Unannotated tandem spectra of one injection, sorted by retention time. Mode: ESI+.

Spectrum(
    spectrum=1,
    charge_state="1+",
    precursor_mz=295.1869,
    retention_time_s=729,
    mz=[183.076,232.861,233.858,235.229,249.296,250.295,251.124,252.269,253.280,254.302,263.269,264.210,265.135,267.251,268.261,277.313,280.326],
    I=[100,87,6,7,5,6,6,7,5,4,29,10,13,9,4,39,9]
)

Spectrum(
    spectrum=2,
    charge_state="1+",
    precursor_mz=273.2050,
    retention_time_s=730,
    mz=[129.078,143.089,161.083,228.171,241.155],
    I=[7,74,100,5,16]
)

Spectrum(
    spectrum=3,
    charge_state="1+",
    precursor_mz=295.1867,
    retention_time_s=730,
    mz=[183.068,232.939,234.061,238.228,250.146,251.136,252.150,259.093,263.304,264.317,265.158,279.296,280.292],
    I=[90,100,11,6,6,11,9,5,32,11,15,5,10]
)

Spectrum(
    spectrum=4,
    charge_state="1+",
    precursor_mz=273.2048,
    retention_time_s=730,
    mz=[129.049,143.073,161.097,241.209],
    I=[6,80,100,17]
)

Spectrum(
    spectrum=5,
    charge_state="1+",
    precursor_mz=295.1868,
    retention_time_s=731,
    mz=[169.111,183.039,222.961,232.872,233.926,237.228,238.268,249.251,250.155,251.109,252.243,262.288,263.266,264.224,265.151,267.181,277.225,279.266,280.325],
    I=[6,67,5,100,9,5,7,4,7,14,5,4,30,12,12,4,33,5,10]
)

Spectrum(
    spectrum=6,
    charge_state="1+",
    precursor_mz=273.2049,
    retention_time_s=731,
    mz=[129.121,143.113,161.096,228.195,229.166,241.208],
    I=[6,75,100,5,5,20]
)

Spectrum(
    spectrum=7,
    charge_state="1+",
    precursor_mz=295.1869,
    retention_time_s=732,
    mz=[183.066,232.926,234.009,249.308,251.154,252.232,254.261,264.261,265.239,267.166,276.283,277.339],
    I=[45,100,6,5,8,5,4,9,11,6,4,25]
)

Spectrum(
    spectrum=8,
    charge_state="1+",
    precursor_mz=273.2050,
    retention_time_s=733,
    mz=[129.026,143.017,161.037,215.243,227.157,228.155,229.180,241.181],
    I=[5,69,100,5,7,6,7,16]
)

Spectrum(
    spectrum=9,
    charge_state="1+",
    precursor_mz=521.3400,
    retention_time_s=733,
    mz=[502.377,503.088,503.720,504.343],
    I=[52,100,36,5]
)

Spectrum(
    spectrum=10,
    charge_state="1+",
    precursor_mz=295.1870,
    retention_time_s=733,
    mz=[183.049,232.910,234.006,238.268,250.265,251.060,252.266,263.300,264.272,265.247,267.198,277.284],
    I=[20,100,6,8,7,10,6,19,7,9,7,23]
)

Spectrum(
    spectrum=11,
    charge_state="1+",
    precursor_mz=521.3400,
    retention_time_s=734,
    mz=[502.667,503.424],
    I=[100,38]
)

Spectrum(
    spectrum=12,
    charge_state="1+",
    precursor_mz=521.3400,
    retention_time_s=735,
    mz=[502.675,503.444],
    I=[100,43]
)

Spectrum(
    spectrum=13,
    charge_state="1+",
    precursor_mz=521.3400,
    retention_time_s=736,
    mz=[502.597,503.322],
    I=[100,33]
)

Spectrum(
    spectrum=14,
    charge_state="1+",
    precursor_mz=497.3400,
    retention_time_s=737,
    mz=[185.080,478.441,479.400],
    I=[21,100,82]
)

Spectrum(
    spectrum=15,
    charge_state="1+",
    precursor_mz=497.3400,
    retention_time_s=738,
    mz=[184.112,185.090,478.416,479.392],
    I=[100,15,58,59]
)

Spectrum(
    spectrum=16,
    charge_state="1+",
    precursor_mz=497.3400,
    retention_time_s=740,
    mz=[185.191,478.579,479.449],
    I=[5,100,87]
)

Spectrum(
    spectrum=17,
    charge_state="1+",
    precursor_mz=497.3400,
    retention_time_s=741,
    mz=[185.084,479.391],
    I=[10,100]
)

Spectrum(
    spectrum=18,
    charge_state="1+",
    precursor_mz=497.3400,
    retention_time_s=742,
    mz=[184.133,478.672,479.415],
    I=[28,100,24]
)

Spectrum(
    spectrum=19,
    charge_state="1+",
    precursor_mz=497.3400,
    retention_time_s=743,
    mz=[184.118,185.115,478.427,479.380],
    I=[45,6,100,67]
)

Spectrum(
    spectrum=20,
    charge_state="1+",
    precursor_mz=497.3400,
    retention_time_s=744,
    mz=[184.129,185.121,479.400,480.072],
    I=[80,8,100,5]
)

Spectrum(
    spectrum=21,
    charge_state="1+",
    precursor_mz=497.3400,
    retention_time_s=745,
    mz=[184.058,185.050,478.399,479.351],
    I=[48,7,100,84]
)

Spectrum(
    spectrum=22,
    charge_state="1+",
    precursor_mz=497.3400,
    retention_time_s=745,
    mz=[184.093,185.091,478.422,479.400],
    I=[48,7,100,85]
)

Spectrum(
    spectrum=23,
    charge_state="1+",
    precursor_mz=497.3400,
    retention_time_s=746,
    mz=[184.084,185.082,478.411,479.361],
    I=[47,6,100,79]
)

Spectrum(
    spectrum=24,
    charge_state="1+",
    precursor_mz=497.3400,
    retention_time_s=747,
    mz=[184.111,185.106,478.404,479.374,479.984],
    I=[50,6,100,78,4]
)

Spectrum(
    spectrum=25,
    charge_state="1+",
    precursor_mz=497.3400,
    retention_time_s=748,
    mz=[184.058,185.039,478.370,479.321],
    I=[49,6,100,76]
)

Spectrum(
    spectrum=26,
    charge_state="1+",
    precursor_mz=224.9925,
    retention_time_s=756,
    mz=[167.016,168.130,180.226,180.991,193.025,194.976,196.949,210.156],
    I=[13,62,4,42,5,18,100,5]
)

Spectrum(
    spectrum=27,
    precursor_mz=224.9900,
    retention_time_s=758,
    mz=[166.959,168.147,180.104,180.989,193.104,194.947,196.949,210.108],
    I=[12,61,4,38,5,15,100,6]
)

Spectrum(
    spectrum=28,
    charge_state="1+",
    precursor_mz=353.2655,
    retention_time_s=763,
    mz=[151.052,165.196,173.170,176.107,205.209,213.213,219.104,247.139,267.275,279.335,285.281,291.277,293.139,294.162,295.148,296.341,297.329,307.269,309.165,310.246,311.093,320.300,321.348,322.834,323.947,325.153,326.131,333.176,335.122,336.248,337.282,338.236,341.082,349.240,350.329,351.395],
    I=[10,8,8,8,11,7,9,16,8,10,8,13,66,12,33,16,10,50,69,56,21,54,65,100,8,50,9,9,28,11,9,8,8,12,9,8]
)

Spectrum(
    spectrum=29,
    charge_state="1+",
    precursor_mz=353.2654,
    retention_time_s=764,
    mz=[177.132,184.200,195.222,200.020,216.069,236.176,241.861,266.157,275.204,278.236,280.237,281.145,282.338,290.884,293.095,294.331,295.343,296.311,297.271,298.140,305.236,307.347,308.367,311.267,318.684,319.380,322.372,323.114,324.020,325.140,331.399,335.084,335.868,338.698,339.422,349.396],
    I=[17,23,9,16,9,9,29,24,21,11,10,29,18,34,83,10,18,39,52,10,11,94,74,44,13,20,34,88,26,41,9,100,20,24,10,9]
)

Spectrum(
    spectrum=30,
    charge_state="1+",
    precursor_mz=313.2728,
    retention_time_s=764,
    mz=[137.167,151.178,159.169,165.199,173.220,187.183,201.241,215.252,221.277,237.297,239.301,263.303,268.277,269.232,270.247,281.315],
    I=[38,16,4,15,7,8,6,5,18,4,100,9,6,8,4,41]
)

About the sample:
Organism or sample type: Homo sapiens
Acquired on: LTQ Orbitrap Velos (Thermo Scientific)
Material: maternal plasma
Data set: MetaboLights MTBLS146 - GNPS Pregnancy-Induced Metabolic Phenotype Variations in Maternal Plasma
